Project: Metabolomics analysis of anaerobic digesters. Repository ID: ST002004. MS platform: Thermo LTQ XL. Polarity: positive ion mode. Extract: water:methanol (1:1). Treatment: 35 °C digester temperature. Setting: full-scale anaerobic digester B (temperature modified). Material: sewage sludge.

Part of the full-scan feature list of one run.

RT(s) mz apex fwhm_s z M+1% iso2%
1303 326.067 2.0e4 15 - - -
1304 286.120 3.4e4 9 - - -
1305 123.091 3.2e5 4 - - -
1305 193.142 8.3e3 26 - - -
1305 81.988 2.0e4 13 - - -
1305 593.202 1.1e4 7 - - -
1307 74.096 2.4e5 25 - - -
1307 325.073 2.9e4 26 - - -
1307 288.117 2.3e4 28 - - -
1307 449.216 1.9e4 26 - - -
1307 553.207 8.3e3 19 - - -
1308 64.015 2.5e5 8 - - -
1308 199.180 1.2e4 32 - - -
1308 151.096 9.5e3 58 - - -
1308 195.087 8.4e3 12 - - -
1309 146.094 2.0e4 13 - - -
1309 164.082 1.4e4 14 - - -
1309 164.136 9.4e3 9 - - -
1310 219.018 1.3e4 5 - - -
1311 166.113 2.3e4 64 - - -
1313 286.108 2.5e4 7 - - -
1313 146.099 1.7e4 65 - - -
1314 398.002 9.9e3 24 - - -
1314 64.015 2.3e5 9 - - -
1314 286.121 2.9e4 41 - - -
1314 325.073 2.8e4 8 - - -
1314 146.093 2.6e4 8 - - -
1314 286.129 1.1e4 14 - - -
1315 286.106 2.9e4 19 - - -
1315 158.153 8.9e3 18 - - -
1316 146.094 2.6e4 4 - - -
1319 74.096 1.8e5 5 - - -
1319 279.159 1.3e4 12 - - -
1319 163.968 9.7e3 13 - - -
1319 193.142 9.2e3 14 - - -
1320 268.097 2.6e4 8 - - -
1320 164.124 1.2e4 5 - - -
1320 286.129 1.1e4 11 - - -
1320 99.091 8.6e3 52 - - -
1322 164.140 2.1e4 5 - - -
